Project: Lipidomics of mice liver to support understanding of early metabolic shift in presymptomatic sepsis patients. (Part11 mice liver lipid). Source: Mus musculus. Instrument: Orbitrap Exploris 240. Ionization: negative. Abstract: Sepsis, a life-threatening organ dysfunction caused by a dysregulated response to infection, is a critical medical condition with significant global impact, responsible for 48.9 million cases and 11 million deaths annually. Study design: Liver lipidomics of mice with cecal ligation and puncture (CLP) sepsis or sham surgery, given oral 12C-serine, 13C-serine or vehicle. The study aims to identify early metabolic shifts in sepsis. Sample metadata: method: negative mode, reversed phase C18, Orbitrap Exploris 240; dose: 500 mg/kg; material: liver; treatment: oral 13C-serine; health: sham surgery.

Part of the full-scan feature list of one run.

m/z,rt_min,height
219.845,0.53,7.8e5
221.842,0.53,5.2e5
257.819,0.54,5.5e5
255.822,0.54,5.4e5
205.840,0.54,5.1e5
207.837,0.54,4.8e5
298.943,0.58,1.0e7
242.943,0.58,4.7e5
311.002,0.64,1.2e6
223.028,0.64,5.6e5
281.010,0.65,2.5e6
357.008,0.65,1.7e6
385.021,0.71,1.2e6
300.963,0.71,9.3e5
203.087,0.74,6.6e5
223.028,0.75,9.7e6
239.060,0.75,3.8e6
532.038,0.75,3.5e6
383.982,0.75,3.2e6
503.084,0.75,2.0e6
202.079,0.75,1.9e6
405.011,0.75,1.5e6
224.027,0.75,1.3e6
225.025,0.75,9.7e5
288.936,0.75,7.1e5
327.034,0.75,6.7e5
433.964,0.75,5.7e5
240.058,0.75,5.2e5
423.935,0.75,4.8e5
355.028,0.76,4.0e7
373.953,0.76,4.1e6
321.982,0.76,1.6e6
399.035,0.76,7.1e5
363.924,0.77,9.8e5
401.034,0.82,3.7e6
373.039,0.82,5.3e5
317.101,0.85,8.0e5
429.047,0.88,1.1e7
447.972,0.88,1.6e6
458.001,0.88,6.8e5
437.943,0.88,6.2e5
415.032,0.92,4.0e6
433.956,0.92,6.8e5
209.013,0.92,6.5e5
562.315,0.94,5.6e5
223.028,0.97,9.2e5
612.330,0.99,2.2e7
680.318,0.99,1.2e6
742.288,0.99,1.1e6
299.002,0.99,6.7e5
810.275,0.99,6.6e5
341.049,0.99,5.5e5
346.018,0.99,5.2e5
210.950,1.01,2.1e6
206.973,1.03,6.2e6
256.955,1.03,2.1e6
493.242,1.03,1.1e6
588.330,1.04,3.0e7
524.278,1.04,1.4e7
656.318,1.04,1.5e6
718.288,1.04,1.3e6
295.228,1.04,8.0e5
592.266,1.04,6.5e5
654.236,1.04,6.1e5
1067.611,1.04,5.9e5
786.275,1.04,5.7e5
640.247,1.04,5.7e5
578.301,1.04,5.0e5
505.045,1.05,1.0e6
389.076,1.05,8.9e5
435.082,1.05,4.6e5
202.079,1.06,1.7e6
564.330,1.07,3.6e7
503.066,1.07,8.7e6
532.019,1.07,2.5e6
632.318,1.07,1.7e6
694.288,1.07,1.7e6
373.045,1.07,9.0e5
1083.663,1.07,7.1e5
504.309,1.07,6.6e5
762.275,1.07,5.6e5
616.292,1.07,4.9e5
582.002,1.07,4.9e5
1107.663,1.07,4.8e5
500.278,1.08,1.2e7
489.014,1.08,1.1e6
521.991,1.08,9.7e5
614.345,1.08,5.2e5
221.025,1.09,8.7e5
630.235,1.09,5.5e5
568.265,1.09,5.3e5
476.278,1.12,3.2e6
590.346,1.17,1.4e6
614.346,1.18,6.1e5
489.050,1.26,1.1e6
566.346,1.33,3.0e6
533.058,1.33,5.1e5
540.330,1.34,1.4e7
503.066,1.34,1.5e6
417.135,1.34,9.3e5
608.318,1.34,8.8e5
670.288,1.34,8.6e5
563.033,1.38,5.2e5
452.278,1.41,4.2e6
573.390,1.41,1.3e6
627.067,1.41,9.5e5
577.085,1.42,2.4e7
596.009,1.42,2.5e6
585.980,1.42,1.6e6
606.038,1.42,1.3e6
223.028,1.42,1.2e6
202.079,1.42,1.0e6
239.060,1.42,1.0e6
993.201,1.42,5.5e5
621.092,1.42,4.7e5
478.294,1.48,3.1e6
473.073,1.80,1.1e6
568.362,1.90,6.3e6
636.349,1.90,4.7e5
491.204,1.97,6.1e5
651.103,2.00,2.2e7
670.028,2.00,2.6e6
313.078,2.00,2.5e6
659.999,2.00,1.9e6
202.079,2.00,1.6e6
680.057,2.00,1.5e6
571.111,2.00,1.1e6
701.086,2.00,7.6e5
663.995,2.00,7.4e5
674.025,2.00,5.4e5
239.060,2.01,5.8e6
480.309,2.01,5.3e6
223.028,2.01,3.7e6
581.140,2.01,1.1e6
240.058,2.01,6.6e5
241.056,2.01,5.9e5
224.027,2.01,5.0e5
427.158,2.02,6.6e5
933.337,2.02,6.0e5
456.161,2.02,5.2e5
539.190,2.02,5.0e5
488.074,2.02,4.5e5
327.233,2.03,6.9e6
489.207,2.03,6.6e5
457.190,2.03,5.9e5
283.243,2.03,4.7e5
490.111,2.13,7.1e5
454.134,2.14,2.1e6
464.163,2.14,5.7e5
667.533,2.16,5.7e6
445.238,2.16,4.9e6
666.536,2.16,1.4e6
417.244,2.16,9.1e5
495.221,2.16,5.3e5
325.184,2.16,5.2e5
311.169,2.16,5.1e5
421.226,2.16,5.0e5
303.233,2.21,2.2e6
567.088,2.21,1.2e6
492.108,2.21,4.8e5
465.207,2.22,5.1e5
256.955,2.27,8.7e5
210.950,2.30,1.0e6
577.084,2.33,1.0e7
596.009,2.33,1.5e6
585.981,2.33,1.2e6
497.093,2.34,5.3e6
575.109,2.34,2.3e6
501.088,2.34,6.6e5
524.112,2.34,5.7e5
202.079,2.35,6.0e6
203.087,2.35,1.5e6
201.071,2.35,7.7e5
203.074,2.35,6.6e5
461.116,2.36,8.2e7
507.121,2.36,4.4e7
465.111,2.36,2.1e6
389.076,2.36,6.5e5
379.158,2.37,3.6e6
304.914,2.37,2.1e6
642.395,2.37,2.0e6
441.207,2.37,1.9e6
398.132,2.37,1.6e6
440.074,2.37,1.5e6
325.184,2.37,1.1e6
450.103,2.37,9.8e5
413.212,2.37,9.3e5
491.190,2.37,9.1e5
311.169,2.37,8.5e5
909.676,2.37,6.1e5
725.425,2.37,5.9e5
464.154,2.37,5.3e5
607.136,2.37,5.0e5
279.233,2.39,1.6e6
658.390,2.39,1.3e6
675.442,2.39,1.1e6
421.226,2.39,7.8e5
452.100,2.39,6.1e5
470.161,2.39,5.3e5
408.161,2.40,8.9e5
671.099,2.41,7.4e5
465.304,2.68,5.9e5
210.950,2.80,1.5e6
493.242,2.80,5.5e5
256.955,2.81,1.4e6
219.845,2.81,5.2e5
725.122,2.91,2.2e7
655.159,2.91,2.5e6
202.079,2.91,1.8e6
645.130,2.91,1.5e6
239.060,2.91,9.2e5
1289.278,2.91,8.0e5
297.047,2.91,5.5e5
313.078,2.93,5.3e6
734.018,2.93,2.6e6
744.047,2.93,2.2e6
754.076,2.93,8.1e5
775.104,2.93,5.8e5
223.028,2.93,5.2e5
793.110,2.93,4.8e5
482.166,3.00,7.3e5
473.270,3.01,7.4e5
595.101,3.01,5.2e5
355.158,3.02,1.4e6
374.132,3.02,7.0e5
594.395,3.02,6.3e5
417.207,3.02,5.4e5
467.190,3.02,5.0e5
416.074,3.03,6.8e5
723.595,3.14,1.4e7
473.270,3.14,3.9e6
722.598,3.14,3.0e6
808.573,3.14,1.3e6
393.277,3.14,1.2e6
325.184,3.14,1.2e6
421.226,3.14,1.2e6
311.169,3.14,1.1e6
242.943,3.14,9.5e5
202.079,3.14,8.9e5
457.226,3.14,7.8e5
339.199,3.14,7.3e5
523.252,3.14,6.9e5
445.275,3.14,6.4e5
791.583,3.14,6.0e5
297.153,3.14,5.1e5
502.223,3.14,4.8e5
541.257,3.14,4.8e5
709.520,3.14,4.5e5
381.174,3.15,1.5e6
281.249,3.15,1.0e6
482.166,3.18,1.3e6
641.107,3.18,6.1e5
521.082,3.23,1.2e6
581.140,3.23,6.4e5
611.133,3.23,4.5e5
202.079,3.24,6.9e5
725.124,3.24,5.5e5
647.109,3.24,4.6e5
445.085,3.25,7.0e6
571.111,3.25,1.2e6
535.135,3.25,7.6e5
680.057,3.25,5.4e5
651.103,3.26,6.1e6
670.028,3.26,1.3e6
659.999,3.26,5.3e5
210.950,3.32,1.7e6
256.955,3.32,1.5e6
493.242,3.32,8.8e5
221.025,3.32,6.4e5
219.845,3.32,6.0e5
725.124,3.44,9.7e5
521.083,3.45,1.4e6
727.098,3.45,1.0e6
865.502,3.73,2.1e6
849.123,3.73,8.5e5
203.087,3.73,5.7e5
799.141,3.74,2.0e7
729.177,3.74,1.1e7
313.078,3.74,5.5e6
239.060,3.74,3.7e6
719.149,3.74,3.2e6
818.066,3.74,3.1e6
387.097,3.74,2.7e6
202.079,3.74,2.2e6
223.028,3.74,1.4e6
1438.316,3.74,1.1e6
828.095,3.74,1.1e6
1457.240,3.74,7.4e5
1437.316,3.74,7.3e5
846.010,3.74,5.4e5
756.175,3.74,5.3e5
297.047,3.74,5.1e5
755.174,3.74,4.9e5
240.059,3.74,4.7e5
810.034,3.75,3.6e6
808.036,3.75,3.3e6
519.103,3.75,9.6e5
725.121,3.78,1.0e6
559.216,3.80,5.9e5
444.106,4.00,4.7e5
595.101,4.03,1.2e6
817.502,4.05,1.7e6
604.461,4.10,5.2e5
739.156,4.15,6.8e5
743.139,4.40,1.1e6
769.502,4.42,6.5e5
727.101,4.43,6.1e5
755.096,4.44,2.7e6
763.992,4.44,7.4e5
564.344,4.50,6.4e5
203.087,4.74,5.7e5
873.159,4.75,1.5e7
803.196,4.75,1.0e7
239.060,4.75,7.8e6
223.028,4.75,3.3e6
884.053,4.75,2.8e6
795.166,4.75,2.7e6
882.055,4.75,2.3e6
794.168,4.75,2.2e6
202.079,4.75,1.9e6
892.084,4.75,1.8e6
313.078,4.75,1.6e6
240.058,4.75,1.1e6
387.097,4.75,9.2e5
902.115,4.75,7.7e5
241.056,4.75,7.2e5
820.186,4.75,7.0e5
924.143,4.75,4.9e5
829.193,4.75,4.5e5
793.167,4.76,2.7e6
923.141,4.76,4.8e5
819.517,4.85,7.1e5
789.144,4.91,1.5e6
671.099,4.91,1.1e6
743.139,4.91,9.8e5
905.113,4.91,9.5e5
916.007,4.91,4.7e5
695.130,5.15,1.9e6
824.544,5.27,7.2e5
878.032,5.28,6.1e5
743.139,5.29,5.2e6
859.104,5.29,2.3e6
779.115,5.29,1.3e6
806.134,5.29,1.0e6
202.079,5.29,7.8e5
857.131,5.30,1.2e6
771.518,5.32,6.6e5
806.497,5.33,5.3e5
848.544,5.34,8.0e5
813.174,5.41,9.1e5
207.837,5.41,4.6e5
857.518,5.52,3.8e6
743.139,5.53,1.1e6
878.032,5.54,4.7e5
859.105,5.55,1.0e6
874.560,5.67,2.7e6
883.533,5.70,2.6e6
219.845,5.71,5.0e5
760.492,5.72,1.3e6
833.518,5.72,9.1e5
824.544,5.73,1.2e6
774.529,5.75,5.4e5
859.534,5.88,7.4e5
800.544,5.96,2.3e6
859.104,5.96,1.2e6
857.131,5.96,8.7e5
779.115,5.96,5.5e5
789.144,5.97,9.4e5
743.139,5.97,8.9e5
341.049,6.05,4.9e5
206.973,6.06,3.9e6
493.242,6.06,7.8e5
221.025,6.06,6.9e5
299.002,6.06,6.2e5
850.560,6.07,6.0e6
786.507,6.07,2.5e6
845.146,6.07,8.2e5
918.547,6.07,7.4e5
729.177,6.08,5.1e6
797.165,6.08,1.1e6
824.544,6.08,1.0e6
521.082,6.08,6.7e5
611.133,6.08,4.9e5
737.495,6.11,7.1e5
945.203,6.12,5.2e5
947.178,6.13,1.3e7
202.079,6.13,1.6e6
877.215,6.14,1.1e7
239.060,6.14,6.4e6
313.078,6.14,3.0e6
223.028,6.14,3.0e6
869.184,6.14,2.8e6
867.186,6.14,2.4e6
868.187,6.14,2.1e6
736.492,6.14,1.5e6
894.205,6.14,1.1e6
240.058,6.14,9.0e5
241.056,6.14,7.5e5
997.160,6.14,6.6e5
958.072,6.15,2.7e6
